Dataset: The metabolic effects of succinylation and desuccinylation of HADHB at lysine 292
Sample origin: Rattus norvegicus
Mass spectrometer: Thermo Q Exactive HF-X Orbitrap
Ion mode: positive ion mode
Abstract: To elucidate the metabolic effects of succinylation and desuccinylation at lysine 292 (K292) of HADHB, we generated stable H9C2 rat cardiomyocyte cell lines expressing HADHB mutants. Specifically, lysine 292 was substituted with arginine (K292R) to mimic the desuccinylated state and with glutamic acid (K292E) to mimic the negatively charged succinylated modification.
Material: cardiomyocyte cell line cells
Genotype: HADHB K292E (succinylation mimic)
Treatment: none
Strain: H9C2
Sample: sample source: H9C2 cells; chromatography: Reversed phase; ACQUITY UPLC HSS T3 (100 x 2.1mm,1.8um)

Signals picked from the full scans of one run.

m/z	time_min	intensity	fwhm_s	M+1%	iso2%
130.0865	1.09	8.5e6	7	-	-
224.1283	1.09	4.2e6	5	-	-
81.0704	1.09	3.5e6	47	-	-
184.0587	1.09	3.5e6	7	-	-
151.1118	1.09	3.0e6	10	-	-
125.0961	1.09	2.6e6	9	-	-
140.0685	1.09	2.5e6	5	-	-
291.2523	1.09	1.8e6	9	-	-
206.0402	1.09	1.7e6	8	-	-
135.1171	1.09	1.2e6	8	-	-
139.0502	1.09	1.2e6	4	-	-
108.0449	1.09	1.2e6	9	-	-
167.1064	1.09	1.2e6	8	-	-
220.0094	1.09	9.3e5	6	-	-
282.0095	1.09	9.1e5	7	-	-
94.0658	1.11	1.0e7	12	-	-
108.0812	1.11	4.8e6	323	-	-
158.1538	1.11	3.2e6	9	-	-
223.0642	1.11	3.1e6	9	-	-
129.0914	1.11	3.0e6	16	-	-
122.0968	1.11	2.3e6	10	-	-
157.1222	1.11	1.7e6	8	-	-
447.1181	1.11	1.5e6	8	-	-
331.0022	1.11	1.5e6	11	-	-
520.1403	1.11	1.4e6	8	-	-
254.9996	1.11	1.3e6	5	-	-
299.0626	1.11	1.3e6	8	-	-
420.8228	1.11	1.0e6	8	-	-
212.1133	1.11	1.0e6	4	-	-
337.0278	1.11	9.8e5	3	-	-
181.0712	1.11	9.5e5	5	-	-
356.0713	1.11	9.4e5	5	-	-
372.1004	1.11	9.2e5	7	-	-
145.0498	1.12	7.0e6	11	-	-
445.1207	1.12	5.5e6	13	-	-
404.8481	1.12	5.1e6	9	-	-
197.0406	1.12	5.0e6	5	-	-
240.9256	1.12	4.9e6	10	-	-
278.8814	1.12	4.5e6	10	-	-
79.0217	1.12	4.2e6	5	-	-
97.0654	1.12	4.1e6	57	-	-
99.0808	1.12	3.1e6	10	-	-
143.1070	1.12	3.1e6	9	-	-
113.0601	1.12	3.0e6	16	-	-
98.9883	1.12	2.9e6	8	-	-
127.1118	1.12	2.5e6	10	-	-
107.0857	1.12	2.5e6	9	-	-
316.9987	1.12	2.2e6	3	-	-
146.1175	1.12	1.9e6	11	-	-
524.8071	1.12	1.5e6	3	-	-
83.0497	1.12	1.5e6	7	-	-
171.1377	1.12	1.4e6	8	-	-
139.0755	1.12	1.1e6	9	-	-
116.0108	1.12	1.0e6	5	-	-
161.0959	1.12	1.0e6	7	-	-
306.8717	1.12	9.3e5	8	-	-
239.0909	1.12	8.9e5	8	-	-
180.1592	1.12	8.8e5	6	-	-
172.0401	1.13	6.6e6	3	-	-
144.0481	1.13	6.4e6	2	-	-
269.0738	1.13	3.8e6	4	-	-
176.7885	1.13	3.4e6	3	-	-
85.0290	1.13	3.0e6	21	-	-
128.0709	1.13	2.5e6	11	-	-
360.8833	1.13	2.4e6	3	-	-
369.3513	1.13	2.1e6	10	-	-
196.9608	1.13	1.9e6	9	-	-
686.0958	1.14	1.1e7	4	-	-
352.0553	1.14	9.2e6	4	-	-
168.0657	1.14	6.0e6	4	-	-
171.1496	1.14	5.6e6	4	-	-
241.0240	1.14	4.8e6	5	-	-
226.0446	1.14	4.5e6	4	-	-
112.0510	1.14	4.2e6	4	-	-
374.0384	1.14	4.0e6	7	-	-
152.0706	1.14	3.3e6	3	-	-
472.0017	1.14	3.2e6	13	-	-
370.0516	1.16	1.0e7	4	-	-
121.0650	1.16	9.1e6	4	-	-
244.8161	1.16	8.9e6	6	-	-
115.0756	1.16	7.4e6	13	-	-
75.0447	1.16	7.2e6	13	-	-
223.0338	1.16	6.5e6	3	-	-
231.0835	1.16	6.0e6	4	-	-
366.7221	1.16	5.7e6	5	-	-
90.0457	1.16	4.9e6	4	-	-
201.0525	1.16	4.1e6	3	-	-
109.0649	1.16	4.1e6	5	-	-
193.1088	1.16	4.0e6	3	-	-
152.0322	1.16	3.6e6	7	-	-
163.1231	1.17	1.0e7	4	-	-
137.0592	1.17	9.8e6	4	-	-
113.0351	1.17	7.1e6	20	-	-
196.1308	1.17	6.8e6	6	-	-
118.0653	1.17	6.3e6	5	-	-
208.0640	1.17	5.5e6	5	-	-
129.0534	1.17	5.4e6	7	-	-
166.0660	1.17	4.8e6	4	-	-
179.0482	1.17	4.5e6	3	-	-
87.0940	1.17	3.9e6	6	-	-
87.1033	1.17	2.9e6	7	-	-
141.0914	1.17	2.3e6	13	-	-
113.0399	1.18	7.8e6	4	-	-
193.0681	1.18	4.9e6	7	-	-
294.2267	1.18	2.8e6	9	-	-
213.1234	1.18	2.4e6	4	-	-
129.1277	1.19	2.5e6	84	-	-
140.1432	1.20	9.2e6	7	-	-
239.1614	1.20	4.2e6	23	-	-
132.0870	1.22	6.5e6	4	-	-
240.9250	1.22	3.3e6	7	-	-
180.1724	1.22	2.1e6	4	-	-
92.1346	1.23	9.0e6	6	-	-
99.0445	1.23	2.3e6	13	-	-
519.1375	1.23	2.1e6	74	-	-
164.9298	1.24	7.1e6	20	-	-
176.0657	1.24	5.4e6	5	-	-
137.1324	1.24	3.5e6	59	-	-
245.1501	1.24	3.5e6	12	-	-
306.0798	1.24	2.5e6	9	-	-
158.9221	1.24	2.3e6	5	-	-
302.1442	1.24	2.1e6	40	-	-
426.9917	1.25	2.0e6	8	-	-
291.9070	1.25	1.8e6	29	-	-
271.0748	1.25	1.7e6	4	-	-
137.0461	1.27	7.1e6	210	-	-
183.0803	1.27	5.9e6	3	-	-
96.0423	1.27	4.2e6	9	-	-
173.9847	1.27	3.6e6	36	-	-
253.9504	1.27	3.3e6	33	-	-
151.0620	1.27	2.9e6	4	-	-
156.1385	1.27	1.9e6	4	-	-
444.0317	1.27	1.8e6	8	-	-
186.1180	1.28	3.2e6	49	-	-
126.0219	1.28	2.9e6	36	-	-
238.1478	1.28	2.5e6	8	-	-
196.9610	1.28	2.2e6	21	-	-
229.0991	1.28	2.1e6	14	-	-
96.9223	1.28	1.6e6	16	-	-
171.1495	1.28	1.5e6	10	-	-
135.0026	1.28	1.5e6	5	-	-
164.0081	1.28	1.4e6	22	-	-
197.0790	1.28	1.4e6	7	-	-
195.1001	1.28	1.2e6	25	-	-
137.0651	1.28	1.2e6	3	-	-
80.0500	1.29	1.1e7	10	-	-
614.1625	1.29	3.0e6	5	-	-
194.1177	1.29	2.5e6	7	-	-
119.0901	1.29	2.1e6	55	-	-
162.0760	1.29	2.0e6	12	-	-
134.0447	1.29	1.8e6	28	-	-
308.5830	1.29	1.7e6	8	-	-
236.9569	1.29	1.4e6	22	-	-
370.0516	1.29	1.3e6	4	-	-
229.9072	1.29	1.2e6	17	-	-
153.0912	1.29	1.2e6	28	-	-
185.1533	1.29	8.9e5	5	-	-
339.1938	1.30	8.5e6	4	47	-
181.4603	1.30	4.2e6	4	30	-
137.0709	1.30	1.0e6	10	-	-
299.5109	1.32	6.2e6	4	55	-
119.0491	1.32	5.6e6	3	-	-
147.0440	1.32	4.5e6	3	-	-
85.0766	1.32	4.2e6	5	-	-
311.6743	1.32	2.4e6	3	-	-
203.1395	1.32	2.3e6	10	-	-
101.0716	1.32	2.3e6	6	-	-
166.0582	1.32	2.0e6	2	-	-
179.1282	1.32	1.8e6	10	-	-
193.1084	1.32	1.8e6	4	-	-
205.4381	1.32	1.5e6	13	-	-
115.0868	1.32	1.2e6	30	-	-
99.0559	1.32	1.2e6	7	-	-
84.0580	1.32	1.1e6	23	-	-
245.0769	1.32	9.4e5	7	-	-
138.0915	1.32	8.8e5	4	-	-
284.0982	1.33	8.8e6	9	-	-
283.1640	1.33	4.6e6	5	23	-
415.1632	1.33	3.2e6	6	-	-
189.1126	1.33	3.1e6	6	-	-
208.1190	1.33	2.5e6	3	-	-
318.1498	1.33	2.4e6	4	-	-
362.0860	1.33	2.1e6	7	-	-
166.0729	1.33	1.4e6	4	-	-
243.4812	1.33	1.2e6	11	-	-
233.1163	1.33	9.1e5	11	-	-
323.0694	1.34	9.8e6	5	30	-
248.0324	1.34	5.2e6	5	-	-
154.0842	1.34	3.4e6	4	-	-
242.1002	1.34	2.5e6	18	-	-
164.0423	1.34	2.4e6	43	-	-
364.1175	1.34	2.3e6	8	-	-
305.5029	1.34	2.2e6	5	-	-
307.1229	1.34	2.1e6	4	-	-
119.0856	1.34	1.7e6	51	-	-
208.4533	1.34	1.7e6	3	-	-
138.0549	1.34	1.6e6	40	-	-
112.0510	1.34	1.5e6	11	-	-
645.1294	1.34	1.5e6	4	-	-
209.1162	1.34	1.3e6	7	-	-
